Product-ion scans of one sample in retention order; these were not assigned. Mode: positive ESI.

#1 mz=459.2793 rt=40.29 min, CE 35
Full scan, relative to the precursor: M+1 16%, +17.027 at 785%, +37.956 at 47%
m=133.006 h=72.75
m=177.081 h=100.00
m=221.061 h=47.22
m=265.109 h=43.82
m=309.015 h=28.37
m=327.189 h=22.97
m=353.176 h=27.47
m=371.224 h=67.97
m=415.305 h=79.25
m=441.137 h=16.87

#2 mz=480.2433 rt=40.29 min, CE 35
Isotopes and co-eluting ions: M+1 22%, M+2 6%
m=294.910 h=22.92
m=318.157 h=9.10
m=340.981 h=8.42
m=358.874 h=8.13
m=367.176 h=20.80
m=423.300 h=9.27
m=437.321 h=15.84
m=462.147 h=100.00
m=463.240 h=60.89
m=465.968 h=8.22

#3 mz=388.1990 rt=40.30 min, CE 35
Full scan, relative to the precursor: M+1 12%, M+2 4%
m=149.083 h=59.91
m=179.090 h=36.79
m=208.168 h=44.21
m=226.077 h=67.68
m=329.100 h=28.59
m=329.929 h=99.37
m=333.009 h=31.57
m=346.294 h=34.13
m=369.720 h=74.66
m=371.147 h=100.00

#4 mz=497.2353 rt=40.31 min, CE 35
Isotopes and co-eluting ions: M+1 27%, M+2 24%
m=296.224 h=24.22
m=315.075 h=34.11
m=331.957 h=54.10
m=333.287 h=69.97
m=335.214 h=38.87
m=443.095 h=41.28
m=453.439 h=24.39
m=461.275 h=33.76
m=478.228 h=66.55
m=479.271 h=100.00

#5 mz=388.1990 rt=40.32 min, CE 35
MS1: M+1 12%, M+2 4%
m=226.141 h=75.63
m=239.111 h=21.11
m=268.300 h=22.22
m=280.166 h=22.19
m=299.934 h=17.59
m=329.187 h=18.63
m=360.898 h=20.61
m=370.203 h=100.00
m=371.229 h=66.26
m=372.211 h=18.05

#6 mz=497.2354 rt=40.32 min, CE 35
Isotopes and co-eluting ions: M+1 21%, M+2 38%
m=182.096 h=32.03
m=314.165 h=30.37
m=332.086 h=84.13
m=333.147 h=51.07
m=335.280 h=27.91
m=452.147 h=20.20
m=453.465 h=20.17
m=461.031 h=53.61
m=474.041 h=19.70
m=479.374 h=100.00

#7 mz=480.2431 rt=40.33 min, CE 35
m=259.041 h=4.28
m=294.984 h=12.16
m=318.266 h=4.55
m=365.897 h=5.05
m=367.132 h=16.92
m=375.368 h=4.29
m=420.155 h=4.06
m=437.312 h=4.75
m=462.168 h=100.00
m=463.232 h=36.67

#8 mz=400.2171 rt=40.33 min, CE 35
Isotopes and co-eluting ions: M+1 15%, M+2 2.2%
m=186.828 h=15.80
m=241.237 h=16.37
m=279.274 h=16.39
m=309.204 h=26.07
m=311.171 h=23.66
m=340.277 h=39.72
m=353.073 h=24.71
m=372.212 h=18.93
m=382.344 h=100.00
m=390.954 h=24.61

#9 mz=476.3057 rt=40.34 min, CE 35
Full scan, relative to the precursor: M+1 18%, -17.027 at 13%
m=365.082 h=7.79
m=460.413 h=13.05
m=461.236 h=100.00

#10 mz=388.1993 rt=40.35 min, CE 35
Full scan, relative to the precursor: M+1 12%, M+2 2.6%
m=139.035 h=47.31
m=226.166 h=53.27
m=296.335 h=63.33
m=319.027 h=69.43
m=343.124 h=56.79
m=344.220 h=100.00
m=352.996 h=75.24
m=357.750 h=54.25
m=370.277 h=79.25
m=371.984 h=54.54

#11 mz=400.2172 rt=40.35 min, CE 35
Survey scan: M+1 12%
m=207.219 h=39.94
m=237.094 h=100.00
m=292.171 h=31.35
m=313.193 h=27.78
m=322.128 h=47.46
m=355.996 h=46.31
m=372.738 h=20.95
m=382.286 h=71.00
m=383.097 h=48.44
m=385.132 h=27.51

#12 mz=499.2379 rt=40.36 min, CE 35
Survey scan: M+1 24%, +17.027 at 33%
m=182.050 h=4.32
m=307.151 h=2.30
m=319.223 h=4.18
m=335.147 h=6.76
m=336.937 h=6.57
m=412.327 h=3.43
m=439.418 h=3.15
m=463.160 h=6.88
m=477.447 h=2.32
m=481.184 h=100.00

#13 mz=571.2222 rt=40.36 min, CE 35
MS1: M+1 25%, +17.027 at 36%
m=376.885 h=24.26
m=394.832 h=11.52
m=406.826 h=37.55
m=424.760 h=64.84
m=432.288 h=11.68
m=449.160 h=54.20
m=450.137 h=100.00
m=535.213 h=32.13
m=552.398 h=25.78
m=553.284 h=42.90

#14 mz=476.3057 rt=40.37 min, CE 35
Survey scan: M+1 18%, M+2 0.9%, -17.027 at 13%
m=365.052 h=6.91
m=461.174 h=100.00

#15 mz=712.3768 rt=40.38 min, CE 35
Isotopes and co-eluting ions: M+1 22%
m=235.112 h=6.50
m=279.023 h=4.05
m=322.975 h=4.68
m=454.995 h=6.59
m=497.050 h=100.00
m=623.276 h=2.78
m=658.992 h=13.77

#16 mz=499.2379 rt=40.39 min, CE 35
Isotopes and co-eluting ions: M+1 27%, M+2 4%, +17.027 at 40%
m=307.178 h=6.60
m=319.194 h=3.14
m=333.140 h=5.00
m=335.287 h=3.27
m=337.102 h=8.62
m=338.882 h=3.21
m=412.326 h=8.40
m=455.240 h=2.93
m=463.172 h=5.64
m=481.180 h=100.00

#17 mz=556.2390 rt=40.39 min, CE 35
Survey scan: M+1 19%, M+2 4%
m=279.190 h=10.60
m=291.170 h=12.90
m=323.279 h=17.92
m=341.170 h=58.94
m=358.897 h=100.00
m=394.329 h=12.57
m=502.750 h=68.12
m=519.684 h=12.34
m=537.202 h=11.63
m=538.177 h=39.87

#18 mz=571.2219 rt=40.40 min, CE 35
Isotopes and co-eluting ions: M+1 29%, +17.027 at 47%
m=248.769 h=14.66
m=377.086 h=24.96
m=406.257 h=14.42
m=407.053 h=13.13
m=424.706 h=38.26
m=449.237 h=60.01
m=450.162 h=100.00
m=535.097 h=36.99
m=552.394 h=26.12
m=553.088 h=42.50

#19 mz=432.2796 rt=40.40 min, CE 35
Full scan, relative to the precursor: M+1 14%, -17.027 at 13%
m=341.167 h=4.84
m=415.144 h=100.00

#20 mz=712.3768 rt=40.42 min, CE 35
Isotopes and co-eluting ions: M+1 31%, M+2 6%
m=234.961 h=7.68
m=279.049 h=4.56
m=323.193 h=4.45
m=454.982 h=7.20
m=496.490 h=8.64
m=497.137 h=100.00
m=623.202 h=3.41
m=658.364 h=2.15
m=659.051 h=16.00

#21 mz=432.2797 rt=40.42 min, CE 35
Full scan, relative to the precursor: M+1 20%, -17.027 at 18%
m=341.230 h=3.96
m=415.155 h=100.00

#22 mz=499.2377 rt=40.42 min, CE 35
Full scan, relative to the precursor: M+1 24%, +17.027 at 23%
m=182.086 h=4.49
m=306.061 h=8.01
m=307.195 h=6.90
m=319.257 h=3.94
m=335.213 h=6.51
m=336.917 h=7.04
m=412.346 h=9.48
m=441.283 h=3.72
m=481.189 h=100.00
m=482.222 h=3.38

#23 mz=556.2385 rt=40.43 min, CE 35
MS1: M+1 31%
m=174.973 h=12.85
m=311.063 h=16.32
m=323.085 h=16.49
m=341.079 h=82.91
m=359.052 h=100.00
m=394.248 h=12.46
m=502.009 h=15.22
m=502.997 h=48.17
m=538.242 h=37.57
m=547.067 h=19.85

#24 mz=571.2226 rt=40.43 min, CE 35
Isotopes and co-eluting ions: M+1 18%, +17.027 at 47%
m=231.029 h=16.41
m=376.962 h=33.84
m=388.786 h=19.59
m=394.933 h=27.27
m=406.719 h=24.80
m=424.913 h=33.69
m=449.239 h=37.87
m=450.173 h=100.00
m=552.630 h=36.28
m=553.389 h=36.21

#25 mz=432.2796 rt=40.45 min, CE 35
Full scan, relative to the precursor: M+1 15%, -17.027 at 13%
m=341.171 h=5.37
m=415.109 h=100.00

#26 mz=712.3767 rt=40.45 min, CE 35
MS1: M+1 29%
m=235.016 h=7.32
m=278.935 h=3.94
m=322.937 h=6.51
m=455.106 h=5.71
m=497.047 h=100.00
m=623.062 h=2.53
m=658.965 h=14.39

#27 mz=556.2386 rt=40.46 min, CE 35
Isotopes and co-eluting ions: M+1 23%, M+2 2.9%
m=163.003 h=11.35
m=291.295 h=9.63
m=311.202 h=16.10
m=323.220 h=18.76
m=341.023 h=64.40
m=359.011 h=100.00
m=502.309 h=11.94
m=503.006 h=32.32
m=537.352 h=14.36
m=538.275 h=31.57

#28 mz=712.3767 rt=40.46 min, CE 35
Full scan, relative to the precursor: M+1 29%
m=234.964 h=6.71
m=278.932 h=3.74
m=323.012 h=2.77
m=454.967 h=7.01
m=497.042 h=100.00
m=498.189 h=14.79
m=623.369 h=2.06
m=658.341 h=4.02
m=659.007 h=14.60
m=659.930 h=2.79

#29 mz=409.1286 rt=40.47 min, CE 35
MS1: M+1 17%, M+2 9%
m=391.120 h=100.00

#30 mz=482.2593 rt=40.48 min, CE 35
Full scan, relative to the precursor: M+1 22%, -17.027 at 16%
m=171.131 h=20.01
m=303.109 h=8.66
m=320.209 h=9.83
m=331.181 h=16.03
m=335.205 h=7.08
m=401.320 h=6.95
m=424.226 h=14.31
m=425.154 h=6.64
m=446.235 h=13.51
m=464.183 h=100.00

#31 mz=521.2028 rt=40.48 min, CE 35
m=163.003 h=36.47
m=251.010 h=13.79
m=305.266 h=13.02
m=323.233 h=8.64
m=340.800 h=8.56
m=345.268 h=100.00
m=359.162 h=33.91
m=407.207 h=18.64
m=440.236 h=7.65
m=503.273 h=32.71

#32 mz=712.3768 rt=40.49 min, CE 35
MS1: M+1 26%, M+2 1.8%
m=234.962 h=6.00
m=278.998 h=3.37
m=322.901 h=4.85
m=454.913 h=6.41
m=497.032 h=100.00
m=498.120 h=16.72
m=623.105 h=2.28
m=658.345 h=2.71
m=658.994 h=15.52
m=660.071 h=2.61

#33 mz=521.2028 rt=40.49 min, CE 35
m=162.914 h=8.70
m=181.076 h=100.00
m=325.135 h=20.68
m=333.045 h=96.04
m=343.198 h=15.45
m=345.177 h=20.01
m=350.844 h=12.63
m=360.311 h=8.81
m=407.209 h=31.37
m=504.210 h=36.67

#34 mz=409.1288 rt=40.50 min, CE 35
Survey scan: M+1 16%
m=391.164 h=100.00

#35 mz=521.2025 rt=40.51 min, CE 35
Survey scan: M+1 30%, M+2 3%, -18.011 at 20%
m=162.990 h=51.07
m=273.221 h=11.69
m=340.982 h=9.45
m=345.171 h=100.00
m=358.190 h=9.42
m=359.225 h=25.00
m=407.280 h=16.70
m=497.059 h=9.63
m=503.229 h=45.36
m=504.291 h=11.91

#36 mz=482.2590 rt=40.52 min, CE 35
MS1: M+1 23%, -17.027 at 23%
m=153.094 h=12.68
m=170.987 h=68.31
m=320.243 h=12.26
m=331.261 h=18.09
m=333.097 h=9.69
m=424.262 h=37.26
m=425.288 h=13.43
m=446.729 h=9.97
m=464.189 h=100.00
m=465.157 h=22.31

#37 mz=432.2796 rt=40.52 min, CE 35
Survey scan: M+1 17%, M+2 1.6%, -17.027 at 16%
m=342.206 h=4.43
m=415.317 h=19.56
m=416.155 h=100.00

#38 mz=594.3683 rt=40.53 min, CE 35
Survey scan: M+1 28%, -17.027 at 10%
m=541.240 h=2.16
m=577.220 h=100.00

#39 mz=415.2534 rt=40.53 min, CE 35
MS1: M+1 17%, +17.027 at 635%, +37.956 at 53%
m=132.995 h=7.86
m=146.952 h=19.62
m=177.056 h=10.04
m=209.062 h=7.15
m=234.965 h=9.51
m=253.172 h=11.27
m=297.127 h=9.05
m=341.122 h=100.00
m=371.344 h=11.98
m=397.136 h=38.62

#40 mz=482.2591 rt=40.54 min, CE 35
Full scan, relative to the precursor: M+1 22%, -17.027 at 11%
m=153.128 h=10.69
m=171.073 h=65.82
m=331.091 h=25.07
m=401.001 h=13.20
m=424.229 h=35.89
m=425.166 h=12.23
m=438.537 h=11.91
m=446.330 h=17.58
m=464.232 h=100.00
m=465.107 h=12.34

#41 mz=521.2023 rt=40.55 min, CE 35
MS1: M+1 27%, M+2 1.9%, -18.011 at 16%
m=163.038 h=57.23
m=251.058 h=23.22
m=315.280 h=16.26
m=335.215 h=16.28
m=345.365 h=100.00
m=358.428 h=15.25
m=359.231 h=25.59
m=407.296 h=31.03
m=503.227 h=44.46
m=504.230 h=29.00

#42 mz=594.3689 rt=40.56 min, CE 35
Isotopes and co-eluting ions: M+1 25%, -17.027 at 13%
m=541.073 h=2.73
m=577.229 h=100.00

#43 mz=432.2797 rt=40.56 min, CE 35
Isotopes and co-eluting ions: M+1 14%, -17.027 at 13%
m=271.045 h=3.30
m=342.135 h=3.89
m=415.432 h=22.80
m=416.252 h=100.00

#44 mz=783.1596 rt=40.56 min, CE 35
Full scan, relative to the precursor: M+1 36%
m=287.124 h=25.49
m=329.047 h=4.96
m=449.087 h=2.71
m=517.105 h=7.87
m=535.156 h=100.00
m=559.190 h=2.75
m=577.040 h=4.39
m=765.208 h=3.98

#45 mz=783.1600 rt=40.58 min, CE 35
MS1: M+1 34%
m=287.075 h=27.25
m=329.107 h=4.52
m=449.163 h=2.55
m=517.200 h=7.15
m=535.103 h=100.00
m=559.222 h=2.81
m=577.072 h=4.01
m=765.260 h=3.39

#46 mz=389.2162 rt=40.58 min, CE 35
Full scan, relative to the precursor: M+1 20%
m=194.043 h=8.72
m=227.182 h=13.09
m=327.237 h=58.54
m=329.142 h=28.61
m=343.312 h=100.00
m=345.370 h=22.81
m=359.356 h=11.41
m=371.217 h=56.79
m=372.226 h=7.89
m=380.273 h=11.67

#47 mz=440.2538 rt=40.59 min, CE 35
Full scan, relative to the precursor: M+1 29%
m=147.049 h=17.05
m=204.055 h=100.00
m=220.081 h=6.46
m=275.260 h=2.65
m=276.205 h=2.50
m=277.283 h=3.47
m=294.229 h=52.44
m=422.307 h=11.04
m=423.293 h=24.93

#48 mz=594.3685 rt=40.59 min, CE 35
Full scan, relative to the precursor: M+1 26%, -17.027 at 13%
m=309.105 h=2.28
m=540.913 h=2.61
m=577.224 h=100.00

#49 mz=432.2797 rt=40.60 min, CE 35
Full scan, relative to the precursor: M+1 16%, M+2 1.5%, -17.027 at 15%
m=271.137 h=3.70
m=301.213 h=2.44
m=341.393 h=4.66
m=342.106 h=2.07
m=368.264 h=4.19
m=380.111 h=2.13
m=389.316 h=2.01
m=415.270 h=27.73
m=416.196 h=100.00
m=423.829 h=2.16

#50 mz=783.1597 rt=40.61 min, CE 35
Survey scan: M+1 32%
m=287.105 h=26.00
m=329.112 h=4.57
m=449.106 h=2.01
m=517.118 h=6.39
m=535.063 h=100.00
m=559.066 h=2.92
m=577.086 h=4.67
m=765.058 h=4.21

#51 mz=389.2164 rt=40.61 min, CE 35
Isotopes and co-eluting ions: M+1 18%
m=194.168 h=39.40
m=227.279 h=41.72
m=327.181 h=27.22
m=329.135 h=50.44
m=339.166 h=25.71
m=343.231 h=19.69
m=357.304 h=20.47
m=371.206 h=100.00
m=372.294 h=19.85
m=373.311 h=25.44

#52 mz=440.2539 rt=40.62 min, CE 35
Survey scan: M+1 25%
m=147.021 h=15.81
m=204.056 h=100.00
m=220.079 h=6.22
m=275.237 h=2.22
m=276.223 h=3.04
m=277.284 h=3.19
m=294.221 h=53.37
m=422.325 h=10.17
m=423.296 h=22.79

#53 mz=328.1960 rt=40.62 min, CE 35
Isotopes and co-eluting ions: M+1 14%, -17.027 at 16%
m=264.941 h=3.65
m=311.094 h=100.00

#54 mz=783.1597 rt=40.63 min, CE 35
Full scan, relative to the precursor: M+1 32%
m=287.067 h=22.41
m=288.159 h=17.85
m=329.017 h=8.67
m=330.227 h=6.29
m=517.125 h=5.62
m=518.216 h=10.42
m=535.153 h=43.41
m=536.117 h=100.00
m=578.085 h=5.60
m=766.105 h=11.11

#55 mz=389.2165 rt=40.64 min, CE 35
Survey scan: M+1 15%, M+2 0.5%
m=152.115 h=14.67
m=194.203 h=31.10
m=209.051 h=16.22
m=221.986 h=55.08
m=285.126 h=25.24
m=327.212 h=22.07
m=343.177 h=29.00
m=344.916 h=19.91
m=361.155 h=21.07
m=371.134 h=100.00

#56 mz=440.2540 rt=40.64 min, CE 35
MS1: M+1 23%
m=147.030 h=16.83
m=204.053 h=100.00
m=220.122 h=6.27
m=275.185 h=3.14
m=276.230 h=2.77
m=277.219 h=4.63
m=294.191 h=51.71
m=422.321 h=11.02
m=423.319 h=23.82

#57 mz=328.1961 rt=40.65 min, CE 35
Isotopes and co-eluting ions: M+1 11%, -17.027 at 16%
m=264.989 h=3.32
m=311.101 h=100.00

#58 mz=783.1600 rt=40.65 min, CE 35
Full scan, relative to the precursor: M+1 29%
m=287.009 h=28.00
m=288.116 h=23.08
m=329.078 h=6.90
m=330.168 h=6.89
m=518.111 h=14.14
m=535.232 h=56.64
m=536.126 h=100.00
m=577.902 h=12.04
m=748.073 h=5.09
m=766.124 h=10.42

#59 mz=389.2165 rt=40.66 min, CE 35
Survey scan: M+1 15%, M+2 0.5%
m=210.251 h=16.52
m=215.023 h=23.19
m=284.194 h=59.96
m=318.846 h=47.80
m=337.103 h=48.19
m=344.229 h=22.53
m=346.353 h=17.55
m=354.669 h=25.32
m=372.030 h=100.00
m=381.098 h=65.04

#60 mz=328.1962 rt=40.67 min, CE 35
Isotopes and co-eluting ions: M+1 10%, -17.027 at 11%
m=265.093 h=2.96
m=311.092 h=100.00

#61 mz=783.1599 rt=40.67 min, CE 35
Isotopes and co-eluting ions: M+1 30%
m=287.084 h=27.93
m=288.076 h=21.68
m=329.100 h=7.95
m=517.256 h=6.93
m=518.196 h=11.35
m=535.239 h=66.02
m=536.089 h=100.00
m=560.140 h=7.72
m=578.095 h=10.17
m=766.061 h=12.89

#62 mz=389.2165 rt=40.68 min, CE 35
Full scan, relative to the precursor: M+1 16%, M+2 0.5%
m=227.864 h=38.48
m=259.007 h=19.59
m=283.936 h=49.41
m=318.997 h=37.77
m=336.963 h=100.00
m=354.084 h=35.40
m=354.738 h=79.35
m=372.193 h=99.71
m=376.451 h=38.31
m=381.030 h=68.95

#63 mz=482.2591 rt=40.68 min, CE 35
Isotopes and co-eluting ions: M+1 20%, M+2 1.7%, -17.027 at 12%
m=171.041 h=2.46
m=172.109 h=2.63
m=304.160 h=4.61
m=321.065 h=11.22
m=391.342 h=4.34
m=429.218 h=2.42
m=447.228 h=30.52
m=465.141 h=100.00
m=465.906 h=5.27
m=473.701 h=3.72

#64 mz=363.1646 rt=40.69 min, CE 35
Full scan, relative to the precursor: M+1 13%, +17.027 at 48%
m=164.907 h=6.19
m=182.822 h=21.89
m=200.944 h=14.33
m=221.771 h=5.61
m=317.204 h=27.95
m=327.377 h=7.62
m=335.164 h=3.62
m=336.071 h=3.41
m=345.115 h=100.00
m=346.109 h=4.43

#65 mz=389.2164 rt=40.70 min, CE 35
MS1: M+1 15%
m=284.125 h=15.21
m=318.334 h=12.00
m=319.125 h=23.50
m=330.184 h=12.08
m=337.007 h=31.15
m=344.257 h=20.41
m=357.431 h=13.26
m=362.009 h=10.02
m=368.164 h=14.87
m=372.145 h=100.00

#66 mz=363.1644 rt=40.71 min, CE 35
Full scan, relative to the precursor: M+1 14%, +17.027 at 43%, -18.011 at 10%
m=155.057 h=8.50
m=182.905 h=24.51
m=200.979 h=5.61
m=301.855 h=3.53
m=305.239 h=8.67
m=317.298 h=19.69
m=318.841 h=5.24
m=335.191 h=2.71
m=345.183 h=100.00
m=348.386 h=4.02

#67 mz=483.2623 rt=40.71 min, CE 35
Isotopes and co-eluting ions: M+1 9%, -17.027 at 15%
m=170.981 h=3.44
m=172.051 h=4.37
m=303.018 h=3.03
m=304.080 h=3.73
m=321.013 h=9.73
m=391.373 h=3.98
m=437.208 h=3.53
m=439.288 h=4.37
m=447.222 h=40.33
m=465.200 h=100.00

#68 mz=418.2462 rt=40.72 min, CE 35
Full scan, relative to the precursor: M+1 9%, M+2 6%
m=210.874 h=10.31
m=238.136 h=8.95
m=256.230 h=28.00
m=314.364 h=11.94
m=337.292 h=13.94
m=343.148 h=7.75
m=354.309 h=12.54
m=372.193 h=9.06
m=400.257 h=100.00
m=402.369 h=8.40

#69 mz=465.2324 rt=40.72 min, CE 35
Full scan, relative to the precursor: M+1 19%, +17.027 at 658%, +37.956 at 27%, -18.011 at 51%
m=285.131 h=8.91
m=303.093 h=49.76
m=349.166 h=9.89
m=385.018 h=8.40
m=406.403 h=44.19
m=407.335 h=100.00
m=429.245 h=25.59
m=437.126 h=12.66
m=447.160 h=71.97
m=448.393 h=18.18

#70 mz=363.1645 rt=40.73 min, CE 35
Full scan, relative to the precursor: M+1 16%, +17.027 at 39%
m=137.008 h=7.35
m=155.084 h=2.95
m=164.930 h=3.92
m=182.882 h=40.70
m=201.071 h=17.08
m=311.214 h=4.43
m=317.211 h=24.39
m=327.023 h=3.91
m=335.145 h=4.82
m=345.112 h=100.00

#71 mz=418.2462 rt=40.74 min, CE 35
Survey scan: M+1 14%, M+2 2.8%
m=365.072 h=100.00
m=382.703 h=9.99

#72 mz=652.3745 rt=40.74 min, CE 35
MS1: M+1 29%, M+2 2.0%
m=309.128 h=2.60
m=385.260 h=2.94
m=429.230 h=3.07
m=473.117 h=100.00

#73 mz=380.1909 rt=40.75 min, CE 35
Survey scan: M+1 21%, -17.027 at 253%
m=230.181 h=7.82
m=310.129 h=7.76
m=319.126 h=24.11
m=320.131 h=22.95
m=336.152 h=11.04
m=337.094 h=20.61
m=338.220 h=100.00
m=344.391 h=8.03
m=353.271 h=34.69
m=362.195 h=86.62

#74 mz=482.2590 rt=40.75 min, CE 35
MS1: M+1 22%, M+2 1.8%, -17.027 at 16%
m=285.254 h=2.56
m=303.078 h=5.72
m=304.109 h=4.20
m=321.228 h=8.83
m=333.785 h=4.45
m=391.372 h=3.96
m=429.028 h=3.31
m=447.164 h=15.32
m=456.136 h=2.80
m=465.224 h=100.00

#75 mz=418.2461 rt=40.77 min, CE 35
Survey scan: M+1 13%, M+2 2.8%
m=365.116 h=100.00
m=382.651 h=8.52

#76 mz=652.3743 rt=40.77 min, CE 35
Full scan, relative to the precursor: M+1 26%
m=309.171 h=2.10
m=429.272 h=2.98
m=473.157 h=100.00

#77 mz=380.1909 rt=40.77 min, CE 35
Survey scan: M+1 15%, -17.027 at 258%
m=309.824 h=15.36
m=317.828 h=14.53
m=320.255 h=96.97
m=336.367 h=21.69
m=337.377 h=26.00
m=338.216 h=50.00
m=352.408 h=20.06
m=353.306 h=20.85
m=362.231 h=100.00
m=363.260 h=24.51

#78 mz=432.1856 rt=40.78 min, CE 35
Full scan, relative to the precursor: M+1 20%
m=165.871 h=16.15
m=211.918 h=8.77
m=266.182 h=10.09
m=269.153 h=6.88
m=297.057 h=6.20
m=361.244 h=6.89
m=365.171 h=17.05
m=384.306 h=6.51
m=414.185 h=20.13
m=415.239 h=100.00

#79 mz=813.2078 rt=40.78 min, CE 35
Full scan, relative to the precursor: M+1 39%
m=271.173 h=75.20
m=433.095 h=97.12
m=519.099 h=12.07
m=565.250 h=8.31
m=595.189 h=11.77
m=637.107 h=5.92
m=651.221 h=8.42
m=663.123 h=3.20
m=681.129 h=100.00
m=727.042 h=12.59

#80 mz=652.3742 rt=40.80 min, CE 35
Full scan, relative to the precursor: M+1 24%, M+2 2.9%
m=265.150 h=2.61
m=309.156 h=2.26
m=385.257 h=2.46
m=429.221 h=2.02
m=473.147 h=100.00

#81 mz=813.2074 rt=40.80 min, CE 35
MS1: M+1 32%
m=271.094 h=74.37
m=433.185 h=100.00
m=519.086 h=10.25
m=565.139 h=5.42
m=595.020 h=9.06
m=637.074 h=6.68
m=651.141 h=7.90
m=681.106 h=98.93
m=727.001 h=11.55
m=795.371 h=3.20

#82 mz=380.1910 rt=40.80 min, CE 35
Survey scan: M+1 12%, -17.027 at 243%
m=189.972 h=11.10
m=275.948 h=12.87
m=292.348 h=43.24
m=316.359 h=10.75
m=319.086 h=17.13
m=320.147 h=70.56
m=338.084 h=75.93
m=348.235 h=11.71
m=362.176 h=100.00
m=370.447 h=20.20

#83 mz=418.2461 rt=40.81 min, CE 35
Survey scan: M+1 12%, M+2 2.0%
m=298.193 h=2.20
m=330.132 h=3.81
m=366.210 h=100.00
m=382.845 h=3.42
m=383.717 h=14.27
m=401.051 h=4.04
m=401.764 h=4.01

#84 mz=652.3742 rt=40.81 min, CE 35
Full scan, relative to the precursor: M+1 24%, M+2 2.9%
m=385.176 h=2.57
m=386.204 h=2.85
m=430.265 h=2.38
m=473.231 h=65.43
m=474.273 h=100.00

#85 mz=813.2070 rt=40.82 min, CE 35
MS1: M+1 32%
m=271.124 h=77.49
m=433.048 h=98.93
m=519.167 h=9.55
m=565.161 h=5.07
m=595.094 h=12.49
m=637.107 h=7.50
m=651.055 h=8.29
m=663.145 h=3.16
m=681.096 h=100.00
m=727.113 h=12.19

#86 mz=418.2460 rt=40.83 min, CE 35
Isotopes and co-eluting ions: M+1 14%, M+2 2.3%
m=298.187 h=2.13
m=366.214 h=100.00
m=383.338 h=4.47
m=383.952 h=5.00

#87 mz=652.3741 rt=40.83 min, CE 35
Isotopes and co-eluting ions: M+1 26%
m=429.444 h=2.01
m=473.195 h=52.25
m=474.204 h=100.00

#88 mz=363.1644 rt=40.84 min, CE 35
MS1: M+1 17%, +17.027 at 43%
m=144.978 h=7.71
m=146.928 h=100.00
m=189.028 h=15.41
m=190.995 h=30.49
m=233.044 h=6.27
m=234.996 h=28.25
m=277.072 h=11.78
m=321.121 h=7.22
m=322.735 h=2.57
m=347.158 h=5.66

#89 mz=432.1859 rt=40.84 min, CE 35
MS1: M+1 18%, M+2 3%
m=146.973 h=7.20
m=149.093 h=8.29
m=248.978 h=9.15
m=284.118 h=3.47
m=341.244 h=6.09
m=361.089 h=12.32
m=365.180 h=42.46
m=379.159 h=5.57
m=386.121 h=4.29
m=415.274 h=100.00

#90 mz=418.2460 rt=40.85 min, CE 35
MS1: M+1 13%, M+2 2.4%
m=364.920 h=4.28
m=366.127 h=100.00
m=383.708 h=13.29
m=401.314 h=2.58

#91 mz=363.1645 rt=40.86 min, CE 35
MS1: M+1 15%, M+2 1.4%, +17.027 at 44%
m=145.029 h=10.71
m=146.955 h=100.00
m=189.091 h=17.03
m=191.009 h=24.24
m=233.031 h=3.68
m=235.023 h=25.49
m=277.090 h=10.41
m=279.004 h=3.21
m=321.184 h=4.86

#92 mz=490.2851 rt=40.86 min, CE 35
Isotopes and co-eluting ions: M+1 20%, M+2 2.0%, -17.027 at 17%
m=455.147 h=7.04
m=473.159 h=100.00

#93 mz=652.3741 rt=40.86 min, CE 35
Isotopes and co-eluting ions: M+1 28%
m=264.986 h=2.18
m=385.212 h=2.24
m=430.295 h=2.69
m=473.171 h=60.40
m=474.158 h=100.00

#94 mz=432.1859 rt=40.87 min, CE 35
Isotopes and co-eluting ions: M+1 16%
m=146.990 h=7.95
m=149.016 h=21.17
m=165.960 h=4.72
m=249.044 h=20.62
m=284.071 h=7.87
m=361.183 h=25.20
m=365.114 h=87.06
m=378.798 h=47.78
m=414.267 h=9.11
m=415.168 h=100.00

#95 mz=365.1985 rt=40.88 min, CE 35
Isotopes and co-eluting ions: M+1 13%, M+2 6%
m=144.997 h=10.96
m=147.069 h=100.00
m=188.973 h=17.18
m=190.985 h=22.23
m=233.070 h=3.78
m=234.939 h=31.30
m=276.994 h=7.46
m=321.067 h=2.93

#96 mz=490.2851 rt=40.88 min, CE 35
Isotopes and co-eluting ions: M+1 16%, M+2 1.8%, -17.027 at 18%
m=455.105 h=6.37
m=473.134 h=100.00

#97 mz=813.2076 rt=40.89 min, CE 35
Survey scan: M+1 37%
m=271.032 h=50.44
m=272.044 h=36.91
m=433.083 h=49.07
m=434.076 h=67.53
m=520.136 h=6.89
m=596.229 h=9.37
m=652.128 h=7.76
m=681.079 h=20.75
m=682.207 h=100.00
m=728.010 h=14.62

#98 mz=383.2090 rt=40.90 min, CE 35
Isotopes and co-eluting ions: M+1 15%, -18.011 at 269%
m=221.155 h=20.68
m=261.005 h=18.84
m=282.924 h=16.77
m=290.988 h=15.33
m=297.212 h=20.41
m=311.272 h=31.59
m=348.983 h=15.98
m=356.343 h=31.96
m=365.167 h=100.00
m=367.989 h=32.20

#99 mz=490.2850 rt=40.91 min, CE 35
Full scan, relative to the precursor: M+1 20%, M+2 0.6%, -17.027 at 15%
m=455.133 h=6.75
m=473.173 h=100.00

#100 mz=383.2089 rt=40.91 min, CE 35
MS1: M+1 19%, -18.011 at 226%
m=207.009 h=58.25
m=209.105 h=46.04
m=259.323 h=28.30
m=296.049 h=34.52
m=301.040 h=28.25
m=318.235 h=29.83
m=325.227 h=26.86
m=354.169 h=33.59
m=355.274 h=49.00
m=365.085 h=100.00

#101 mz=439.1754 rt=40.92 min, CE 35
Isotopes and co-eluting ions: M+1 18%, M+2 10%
m=421.155 h=100.00

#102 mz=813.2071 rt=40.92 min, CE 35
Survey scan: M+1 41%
m=271.060 h=56.59
m=272.053 h=36.52
m=433.099 h=55.08
m=434.075 h=63.72
m=520.236 h=8.67
m=566.104 h=9.56
m=596.231 h=10.29
m=681.088 h=23.71
m=682.221 h=100.00
m=728.137 h=10.13

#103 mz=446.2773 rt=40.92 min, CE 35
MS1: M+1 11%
m=147.017 h=6.03
m=234.870 h=3.50
m=365.044 h=100.00

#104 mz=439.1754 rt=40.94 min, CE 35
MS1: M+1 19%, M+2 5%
m=292.237 h=2.36
m=421.147 h=100.00

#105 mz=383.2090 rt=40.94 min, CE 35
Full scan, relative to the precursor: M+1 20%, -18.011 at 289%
m=200.914 h=81.69
m=207.159 h=87.60
m=239.119 h=67.48
m=245.213 h=98.68
m=262.014 h=53.86
m=339.284 h=72.27
m=341.326 h=100.00
m=356.326 h=99.85
m=365.421 h=91.06
m=368.318 h=98.93

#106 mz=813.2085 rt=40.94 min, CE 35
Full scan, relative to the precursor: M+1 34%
m=271.091 h=53.86
m=272.101 h=40.28
m=433.102 h=49.51
m=434.208 h=72.17
m=566.198 h=15.62
m=596.209 h=10.11
m=652.253 h=8.10
m=681.274 h=28.64
m=682.167 h=100.00
m=728.132 h=12.63

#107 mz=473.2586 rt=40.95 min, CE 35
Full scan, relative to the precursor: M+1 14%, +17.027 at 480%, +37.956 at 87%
m=177.029 h=36.82
m=191.058 h=32.37
m=235.104 h=53.03
m=279.018 h=39.09
m=308.948 h=22.50
m=367.117 h=25.46
m=385.191 h=30.08
m=427.175 h=37.77
m=429.232 h=38.13
m=455.059 h=100.00

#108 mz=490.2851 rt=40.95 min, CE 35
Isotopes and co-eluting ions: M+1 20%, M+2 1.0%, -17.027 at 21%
m=456.208 h=5.13
m=474.127 h=100.00

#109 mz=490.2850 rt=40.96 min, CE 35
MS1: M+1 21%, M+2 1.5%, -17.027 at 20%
m=456.257 h=6.47
m=474.138 h=100.00

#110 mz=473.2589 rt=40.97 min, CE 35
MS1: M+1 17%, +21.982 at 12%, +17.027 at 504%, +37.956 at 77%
m=146.967 h=22.23
m=176.972 h=32.96
m=191.031 h=28.20
m=235.046 h=53.52
m=279.015 h=39.01
m=367.190 h=25.46
m=385.157 h=27.00
m=427.073 h=33.13
m=429.154 h=35.25
m=455.197 h=100.00

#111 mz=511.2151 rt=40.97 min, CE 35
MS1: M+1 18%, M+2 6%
m=347.170 h=2.01
m=453.246 h=100.00
m=454.347 h=4.76
m=474.267 h=3.94
m=492.372 h=16.30
m=493.354 h=5.79
m=494.245 h=3.39

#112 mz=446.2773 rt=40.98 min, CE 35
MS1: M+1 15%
m=147.034 h=5.58
m=234.895 h=4.43
m=365.048 h=100.00
m=429.144 h=3.69

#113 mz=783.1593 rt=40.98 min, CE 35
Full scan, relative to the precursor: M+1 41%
m=287.155 h=66.02
m=329.135 h=9.00
m=395.204 h=2.15
m=449.197 h=2.02
m=517.159 h=7.86
m=535.151 h=100.00
m=559.176 h=3.71
m=577.038 h=4.53
m=764.335 h=2.35
m=765.165 h=5.21

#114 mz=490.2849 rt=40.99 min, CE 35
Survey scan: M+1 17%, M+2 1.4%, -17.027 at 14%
m=456.068 h=6.71
m=474.125 h=100.00

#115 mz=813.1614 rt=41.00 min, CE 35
m=271.048 h=64.45
m=317.113 h=16.80
m=433.045 h=74.61
m=519.176 h=7.78
m=547.127 h=6.83
m=565.131 h=100.00
m=595.261 h=9.12
m=681.144 h=79.10
m=726.999 h=9.78
m=794.968 h=8.75

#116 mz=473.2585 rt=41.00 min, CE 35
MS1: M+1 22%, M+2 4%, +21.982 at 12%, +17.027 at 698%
m=177.006 h=35.28
m=191.090 h=31.64
m=221.106 h=21.63
m=235.053 h=54.05
m=279.040 h=31.47
m=323.149 h=25.07
m=385.230 h=22.79
m=427.113 h=33.06
m=429.234 h=46.02
m=455.082 h=100.00

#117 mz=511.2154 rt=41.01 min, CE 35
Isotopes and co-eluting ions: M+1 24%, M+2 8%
m=453.287 h=100.00
m=454.353 h=4.84
m=474.370 h=5.19
m=492.355 h=17.76
m=493.207 h=6.74
m=494.075 h=5.18

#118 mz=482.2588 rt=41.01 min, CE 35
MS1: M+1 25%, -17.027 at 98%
m=234.064 h=6.94
m=302.345 h=7.31
m=303.178 h=9.22
m=320.364 h=8.36
m=351.206 h=7.39
m=401.075 h=8.62
m=424.325 h=9.17
m=446.185 h=8.69
m=449.651 h=11.89
m=464.375 h=100.00

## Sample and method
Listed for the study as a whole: Petroselinum crispum, blank sample
Instrument: LTQ-FT (Thermo Fisher Scientific)
Sample: organism: Petroselinum crispum; tissue: shoot; treatment: greenhouse grown
Study: LC-MS analysis of parsley
